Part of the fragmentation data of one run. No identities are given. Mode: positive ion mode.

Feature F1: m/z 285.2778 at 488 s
81.068; 7 | 83.052; 12 | 83.087; 17 | 85.066; 7 | 89.059; 12 |
93.068; 8 | 95.087; 7 | 101.061; 8 | 103.074; 16 | 109.105; 9 |
117.090; 10 | 131.107; 13 | 139.115; 8 | 149.140; 7 | 153.129; 7 |
167.145; 11 | 173.153; 10 | 181.098; 8 | 181.155; 10 | 222.106; 7 |
229.220; 7 | 233.202; 10 | 246.115; 6 | 247.249; 10 | 253.231; 8 |
276.738; 10 | 283.277; 13 | 285.281; 100

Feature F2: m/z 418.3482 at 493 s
85.098; 7 | 87.049; 7 | 95.083; 7 | 103.074; 6 | 119.083; 7 |
138.070; 5 | 139.075; 8 | 150.066; 46 | 151.096; 5 | 152.079; 5 |
152.117; 7 | 159.076; 6 | 174.065; 11 | 175.081; 13 | 176.822; 6 |
177.091; 100 | 178.095; 24 | 205.102; 5 | 222.143; 6 | 309.705; 5 |
311.294; 96 | 312.300; 17 | 371.295; 5 | 375.297; 6 | 385.237; 5 |
401.339; 6 | 416.383; 8 | 418.346; 59

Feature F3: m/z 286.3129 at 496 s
169.070; 22 | 175.061; 28 | 224.250; 27 | 245.737; 18 | 250.164; 18 |
284.299; 100

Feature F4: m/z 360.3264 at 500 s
81.031; 1 | 83.084; 2 | 98.061; 3 | 123.081; 1 | 135.117; 3 |
136.113; 2 | 137.128; 2 | 141.118; 2 | 152.109; 2 | 167.130; 2 |
174.134; 2 | 175.110; 1 | 180.178; 2 | 193.123; 4 | 202.165; 2 |
216.139; 1 | 218.189; 3 | 223.205; 2 | 261.259; 2 | 264.224; 2 |
268.295; 2 | 289.249; 2 | 291.268; 1 | 304.824; 2 | 306.276; 1 |
358.280; 2 | 358.366; 3 | 360.326; 100

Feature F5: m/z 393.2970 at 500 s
109.104; 9 | 113.134; 4 | 119.090; 3 | 121.029; 2 | 147.121; 3 |
149.022; 10 | 151.073; 3 | 163.107; 2 | 190.127; 3 | 199.171; 3 |
203.141; 2 | 204.183; 2 | 211.150; 5 | 232.104; 3 | 253.119; 2 |
260.934; 3 | 295.300; 2 | 331.332; 2 | 334.188; 3 | 345.302; 2 |
349.058; 3 | 353.366; 2 | 373.264; 4 | 374.342; 3 | 377.344; 2 |
391.180; 3 | 391.311; 11 | 393.300; 100

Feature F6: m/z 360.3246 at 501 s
81.070; 5 | 85.098; 3 | 95.087; 3 | 97.102; 3 | 109.103; 2 |
117.067; 3 | 121.061; 2 | 124.074; 2 | 125.069; 2 | 125.135; 2 |
135.114; 2 | 140.110; 2 | 187.148; 2 | 192.132; 2 | 195.158; 2 |
200.084; 2 | 226.142; 2 | 269.299; 2 | 290.219; 2 | 306.279; 3 |
331.914; 2 | 336.880; 2 | 340.354; 2 | 344.331; 2 | 358.308; 2 |
358.353; 2 | 360.326; 100

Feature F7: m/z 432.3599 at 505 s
98.984; 5 | 109.101; 4 | 110.104; 5 | 135.079; 7 | 147.083; 4 |
151.075; 6 | 152.082; 11 | 163.111; 4 | 164.082; 36 | 165.090; 7 |
189.092; 14 | 190.098; 4 | 191.106; 100 | 192.110; 24 | 203.106; 3 |
217.122; 3 | 414.353; 9 | 415.357; 6 | 432.361; 65

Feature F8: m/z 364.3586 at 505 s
77.927; 7 | 81.070; 6 | 83.085; 5 | 95.085; 7 | 119.079; 9 |
139.075; 6 | 139.148; 6 | 147.118; 6 | 154.117; 7 | 187.037; 4 |
196.097; 6 | 196.166; 5 | 205.164; 5 | 250.049; 6 | 291.232; 7 |
292.254; 6 | 295.281; 4 | 296.336; 7 | 317.304; 5 | 320.119; 5 |
324.315; 4 | 362.340; 6 | 364.359; 100

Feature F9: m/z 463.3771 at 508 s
83.086; 7 | 93.072; 7 | 95.087; 15 | 109.096; 9 | 120.082; 5 |
121.103; 8 | 123.114; 5 | 127.076; 11 | 139.074; 43 | 165.094; 7 |
167.067; 8 | 179.059; 5 | 264.271; 8 | 291.204; 9 | 298.931; 6 |
299.059; 6 | 319.298; 7 | 345.266; 5 | 417.371; 16 | 421.361; 6 |
443.318; 5 | 443.400; 10 | 445.363; 17 | 445.456; 6 | 460.418; 7 |
461.385; 8 | 461.445; 9 | 463.381; 100

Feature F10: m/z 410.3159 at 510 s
95.084; 7 | 109.101; 14 | 123.119; 8 | 125.139; 9 | 129.073; 6 |
133.104; 8 | 146.119; 12 | 150.071; 11 | 151.075; 82 | 152.074; 6 |
175.081; 13 | 183.116; 8 | 189.092; 26 | 190.098; 6 | 191.110; 19 |
192.109; 13 | 206.129; 9 | 217.197; 6 | 218.126; 10 | 229.138; 12 |
242.255; 8 | 286.195; 8 | 311.274; 8 | 338.290; 7 | 341.251; 8 |
378.345; 6 | 408.323; 6 | 410.315; 100

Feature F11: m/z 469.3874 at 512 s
84.082; 1 | 95.084; 1 | 98.981; 2 | 109.099; 1 | 109.874; 2 |
125.097; 2 | 132.087; 1 | 158.095; 1 | 175.056; 1 | 234.185; 1 |
239.151; 1 | 250.223; 2 | 254.255; 2 | 257.227; 3 | 264.270; 2 |
266.249; 2 | 268.263; 2 | 270.318; 1 | 314.307; 1 | 331.354; 2 |
410.351; 1 | 450.430; 4 | 464.283; 1 | 466.534; 30 | 466.662; 1 |
467.335; 11 | 467.536; 11 | 469.387; 100

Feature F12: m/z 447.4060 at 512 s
81.031; 10 | 99.116; 16 | 121.064; 15 | 121.103; 8 | 131.051; 16 |
133.087; 12 | 137.092; 9 | 162.098; 17 | 165.093; 15 | 173.099; 13 |
175.181; 13 | 177.113; 11 | 180.098; 26 | 195.061; 10 | 195.124; 36 |
203.078; 10 | 217.189; 10 | 223.061; 10 | 264.190; 8 | 292.213; 8 |
313.289; 9 | 325.310; 8 | 427.356; 19 | 444.298; 9 | 445.245; 27 |
445.323; 20 | 445.385; 24 | 447.409; 100

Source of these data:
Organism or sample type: Homo sapiens
MS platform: maXis impact HD
Extract: 90% ethanol-water
Method: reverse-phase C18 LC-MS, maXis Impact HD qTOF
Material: stool (fecal swab)
Title: American Gut Phase 1 - Metabolomics
Repository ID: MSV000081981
